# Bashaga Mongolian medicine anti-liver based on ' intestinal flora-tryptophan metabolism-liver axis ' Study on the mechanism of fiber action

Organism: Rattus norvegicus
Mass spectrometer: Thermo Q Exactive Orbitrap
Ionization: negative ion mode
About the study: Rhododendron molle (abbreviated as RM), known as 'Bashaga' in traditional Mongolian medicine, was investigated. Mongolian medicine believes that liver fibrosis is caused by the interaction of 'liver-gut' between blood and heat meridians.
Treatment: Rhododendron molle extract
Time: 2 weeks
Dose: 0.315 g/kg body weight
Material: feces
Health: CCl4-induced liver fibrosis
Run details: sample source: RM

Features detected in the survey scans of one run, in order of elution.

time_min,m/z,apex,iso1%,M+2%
4.10,443.1740,6.1e5,-,-
4.10,427.3173,5.7e5,-,-
4.10,455.1384,3.7e5,-,-
4.10,139.1116,3.5e5,-,-
4.10,377.2806,2.6e5,-,-
4.10,811.3162,2.5e5,-,-
4.10,539.3588,2.4e5,-,-
4.10,440.2738,2.0e5,-,-
4.10,469.1168,1.9e5,-,-
4.10,463.2901,1.6e5,-,-
4.10,371.1528,1.5e5,-,-
4.10,287.0954,1.2e5,-,-
4.14,316.1348,4.5e5,39,-
4.14,482.3201,4.2e5,-,-
4.14,407.2443,4.0e5,-,-
4.14,288.0511,3.6e5,-,-
4.14,877.3665,3.3e5,57,-
4.14,536.3310,3.1e5,-,-
4.14,406.1145,2.8e5,-,-
4.14,401.2538,2.7e5,-,-
4.14,467.2107,2.6e5,-,-
4.14,295.1547,2.4e5,-,-
4.14,571.2931,2.4e5,-,-
4.14,423.2407,2.1e5,-,-
4.14,522.3147,2.0e5,-,-
4.14,417.2274,1.7e5,-,-
4.14,497.2217,1.7e5,-,-
4.14,481.1905,1.7e5,-,-
4.14,433.2220,1.3e5,-,-
4.14,527.3579,1.3e5,-,-
4.14,511.2363,1.3e5,-,-
4.14,431.2072,1.1e5,-,-
4.17,543.2631,4.8e5,-,-
4.17,565.2470,4.4e5,33,-
4.17,544.2553,3.4e5,-,-
4.17,839.3117,2.1e5,-,-
4.17,239.0920,2.1e5,-,-
4.17,269.1756,1.7e5,-,-
4.17,643.2385,1.7e5,-,-
4.17,520.3366,1.7e5,-,-
4.21,373.2593,5.9e5,20,-
4.21,433.2590,5.0e5,-,-
4.21,613.2288,3.6e5,-,-
4.21,399.1845,2.7e5,-,-
4.21,213.1126,2.5e5,-,-
4.21,401.1241,2.4e5,-,-
4.21,419.3124,2.2e5,-,-
4.24,491.2629,6.1e5,-,-
4.24,459.2521,5.8e5,25,-
4.24,449.2538,4.2e5,-,-
4.24,508.2527,2.4e5,-,-
4.24,466.2658,2.3e5,-,-
4.24,829.5455,2.2e5,-,-
4.24,809.3010,2.2e5,-,-
4.24,471.2424,2.1e5,-,-
4.24,573.3093,1.9e5,-,-
4.24,567.1864,1.8e5,-,-
4.24,499.2370,1.8e5,-,-
4.24,399.1480,1.6e5,-,-
4.24,309.1705,1.5e5,-,-
4.24,523.1987,1.4e5,-,-
4.28,514.2840,5.6e5,27,-
4.28,491.3013,5.4e5,41,-
4.28,477.2856,4.9e5,25,-
4.28,583.2184,4.0e5,-,-
4.28,435.2744,4.0e5,-,-
4.28,401.2329,3.5e5,-,-
4.28,481.2799,2.6e5,-,-
4.28,421.2257,2.3e5,-,-
4.28,355.2124,1.8e5,-,-
4.28,436.2547,1.3e5,-,-
4.28,483.3321,1.1e5,-,-
4.28,231.9312,1.0e5,-,-
4.28,417.2495,8.9e4,-,-
4.32,403.2156,3.9e5,-,-
4.32,413.1635,3.5e5,-,-
4.32,467.2307,3.2e5,-,-
4.32,464.2178,3.0e5,-,-
4.32,347.1512,2.8e5,-,-
4.32,243.8988,2.3e5,-,-
4.32,222.8292,1.4e5,-,-
4.32,229.1440,1.0e5,-,-
4.32,303.1268,9.4e4,-,-
4.35,501.2849,6.4e5,46,-
4.35,327.2173,6.3e5,-,-
4.35,429.1944,5.1e5,-,-
4.35,429.3328,4.4e5,-,-
4.35,541.2834,3.8e5,-,-
4.35,749.2797,3.5e5,-,-
4.35,425.3022,3.3e5,-,-
4.35,449.2901,2.7e5,-,-
4.35,469.2628,2.0e5,-,-
4.35,569.2410,1.4e5,-,-
4.35,429.2311,1.4e5,-,-
4.35,513.2520,1.4e5,-,-
4.35,530.3328,1.3e5,-,-
4.35,563.2876,1.2e5,-,-
4.39,492.2573,5.9e5,-,-
4.39,517.0980,5.8e5,-,-
4.39,507.2041,4.9e5,-,-
4.39,341.1965,4.6e5,-,-
4.39,551.3585,3.8e5,33,-
4.39,550.1865,2.8e5,-,-
4.39,537.1763,2.4e5,-,-
4.39,351.1813,2.3e5,-,-
4.39,490.2887,1.6e5,-,-
4.39,540.2715,1.5e5,-,-
4.39,101.8196,1.4e5,-,-
4.39,224.8262,1.4e5,-,-
4.39,537.2361,1.4e5,-,-
4.42,523.3271,5.3e5,-,-
4.42,609.3291,3.2e5,-,-
4.42,909.6091,3.2e5,58,-
4.42,277.1078,2.2e5,-,-
4.42,468.2591,2.0e5,-,-
4.42,515.2666,1.8e5,-,-
4.42,349.1676,1.7e5,-,-
4.42,311.1863,1.4e5,-,-
4.42,162.0184,1.3e5,-,-
4.42,751.2307,1.2e5,-,-
4.46,316.1164,5.3e5,41,-
4.46,952.6979,2.5e5,-,-
4.46,355.2487,1.6e5,-,-
4.46,543.2988,1.6e5,-,-
4.46,455.2651,1.5e5,-,-
4.46,535.2372,1.1e5,-,-
4.50,347.1859,3.4e5,-,-
4.50,552.3175,3.1e5,-,-
4.50,474.2944,3.1e5,-,-
4.50,525.2520,2.6e5,-,-
4.50,462.2944,2.0e5,-,-
4.50,433.2223,1.5e5,-,-
4.50,559.2932,1.5e5,-,-
4.50,588.3376,1.4e5,-,-
4.50,457.2802,1.4e5,-,-
4.50,508.3355,1.4e5,-,-
4.50,463.2702,1.3e5,-,-
4.53,539.2680,4.7e5,-,-
4.53,531.2976,2.9e5,-,-
4.53,566.2967,2.6e5,-,-
4.53,578.2280,2.6e5,-,-
4.53,419.2799,2.6e5,-,-
4.53,377.2329,2.5e5,-,-
4.53,445.1137,2.4e5,-,-
4.53,773.5184,2.3e5,-,-
4.53,465.2858,2.2e5,-,-
4.53,357.2279,1.9e5,-,-
4.53,335.1860,1.8e5,-,-
4.53,415.2152,1.8e5,-,-
4.53,523.3625,1.5e5,-,-
4.53,529.2468,1.4e5,-,-
4.53,485.2569,1.1e5,-,-
4.53,457.2589,1.0e5,-,-
4.57,813.5513,5.2e5,69,-
4.57,377.1994,4.2e5,-,-
4.57,489.2857,4.2e5,-,-
4.57,568.2659,3.7e5,-,-
4.57,529.2832,3.1e5,-,-
4.57,425.2912,2.6e5,-,-
4.57,893.5759,2.1e5,-,-
4.57,374.1044,1.7e5,-,-
4.57,439.1798,1.6e5,-,-
4.57,507.2730,1.6e5,-,-
4.57,529.3376,1.4e5,-,-
4.57,441.1941,1.4e5,-,-
4.60,373.1687,6.3e5,-,-
4.60,528.3170,5.9e5,36,-
4.60,451.3056,5.4e5,16,-
4.60,371.2437,5.3e5,-,-
4.60,491.1192,5.1e5,-,-
4.60,581.1077,4.8e5,-,-
4.60,873.6086,4.0e5,47,-
4.60,537.2537,3.3e5,47,-
4.60,585.3095,3.2e5,-,-
4.60,550.3004,3.2e5,-,-
4.60,549.3432,2.9e5,-,-
4.60,426.2133,2.5e5,-,-
4.60,587.3245,2.3e5,-,-
4.60,572.2843,2.0e5,-,-
4.60,293.1392,1.9e5,-,-
4.60,496.3360,1.7e5,-,-
4.60,570.1993,1.6e5,-,-
4.60,413.2543,1.3e5,-,-
4.60,449.2188,1.3e5,-,-
4.64,505.3529,2.2e5,-,-
4.64,345.1374,2.2e5,-,-
4.64,431.2051,1.7e5,-,-
4.64,617.2973,1.2e5,-,-
4.64,481.2265,8.4e4,-,-
4.64,571.3480,7.9e4,-,-
4.67,279.6138,4.2e5,-,-
4.67,525.2881,3.7e5,-,-
4.67,459.0930,2.3e5,-,-
4.67,548.2850,1.9e5,-,-
4.67,793.3039,1.4e5,-,-
4.67,514.2657,1.3e5,-,-
4.67,526.3461,8.8e4,-,-
4.67,523.2366,7.9e4,-,-
4.71,437.3023,4.8e5,-,-
4.71,379.2487,4.3e5,-,-
